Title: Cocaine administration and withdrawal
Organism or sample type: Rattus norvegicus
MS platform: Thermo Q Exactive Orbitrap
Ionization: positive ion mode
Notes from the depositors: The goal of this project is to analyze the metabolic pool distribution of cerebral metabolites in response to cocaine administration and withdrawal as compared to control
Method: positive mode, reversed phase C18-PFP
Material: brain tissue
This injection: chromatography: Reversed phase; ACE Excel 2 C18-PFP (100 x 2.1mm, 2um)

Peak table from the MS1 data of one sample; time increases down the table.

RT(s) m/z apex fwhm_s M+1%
245 974.8 3.5e4 4 -
245 362.1 3.3e4 3 -
245 919.9 3.1e4 3 -
246 983.1 1.0e5 3 60
246 907.9 5.8e4 5 -
246 993.8 5.0e4 2 -
246 920.6 4.5e4 6 -
246 914.9 3.3e4 4 -
246 948.5 1.2e5 2 59
246 907.4 6.1e4 3 -
246 995.8 5.8e4 3 -
246 613.2 4.0e4 3 -
246 300.3 3.8e4 4 -
247 420.4 1.2e5 2 -
247 129.2 7.3e4 2 -
247 414.6 3.7e4 3 -
247 614.5 3.3e4 2 -
247 991.2 1.0e5 4 -
247 211.2 8.6e4 3 -
247 612.7 4.5e4 2 -
248 302.2 3.6e4 4 -
248 156.1 3.5e4 3 -
248 331.2 3.5e4 5 -
248 170.2 5.2e4 5 -
248 983.8 4.8e4 2 -
248 430.4 3.1e4 3 -
248 840.5 1.1e5 3 56
248 846.8 1.0e5 3 35
248 194.2 5.4e4 4 -
248 848.8 3.8e4 8 -
248 326.2 3.7e4 6 -
248 925.0 3.2e4 7 -
249 643.5 1.4e5 2 24
249 975.3 7.4e4 3 64
249 889.8 6.2e4 3 -
249 873.8 4.3e4 2 -
249 745.2 4.2e4 3 66
249 751.1 3.9e4 2 -
249 955.5 3.8e4 8 -
249 925.9 3.8e4 3 -
249 891.5 3.2e4 4 59
249 855.4 3.2e4 2 -
249 429.2 3.2e4 2 -
249 908.8 8.0e4 3 33
249 812.7 5.4e4 3 -
249 888.0 4.8e4 4 -
249 956.3 4.2e4 4 -
249 894.4 4.2e4 3 75
249 752.6 3.3e4 4 -
250 908.5 8.1e4 4 39
250 913.1 7.0e4 3 69
250 823.2 3.8e4 2 -
250 824.3 3.2e4 3 -
250 832.2 1.1e5 2 41
250 665.5 9.8e4 2 54
250 444.1 5.4e4 3 -
250 873.4 5.2e4 3 -
250 656.8 3.7e4 3 -
250 974.7 3.4e4 2 -
251 905.9 4.0e4 4 -
251 432.7 3.3e4 4 -
251 346.3 5.2e4 2 -
251 997.6 3.8e4 3 -
251 735.4 3.4e4 4 -
251 840.2 3.3e4 4 -
251 347.3 3.3e4 2 -
251 298.2 3.2e4 2 -
251 315.1 3.8e4 4 -
251 316.1 3.2e4 3 -
251 926.4 3.1e4 6 -
251 729.7 3.1e4 5 -
252 919.1 5.3e4 2 54
252 947.3 5.0e4 3 -
252 214.1 4.2e4 3 -
252 743.2 4.2e4 2 -
252 447.3 3.9e4 2 32
252 459.7 3.8e4 3 -
252 979.8 3.1e4 3 38
252 687.6 1.1e5 2 -
252 977.3 4.9e4 3 -
252 458.7 4.7e4 2 -
252 453.2 4.5e4 2 -
252 810.5 4.5e4 2 -
252 179.2 4.3e4 5 -
252 174.2 4.1e4 73 -
253 969.1 1.4e5 3 69
253 884.9 8.5e4 2 -
253 811.8 7.9e4 2 -
253 995.8 7.6e4 3 -
253 811.2 7.5e4 3 56
253 978.0 4.9e4 2 -
253 945.7 4.8e4 5 -
253 971.5 4.3e4 4 76
253 966.6 4.3e4 3 61
253 828.0 4.3e4 4 -
253 912.7 3.6e4 4 -
253 822.0 3.2e4 2 -
253 911.6 3.1e4 3 -
253 939.8 1.4e5 3 94
253 928.0 1.1e5 3 -
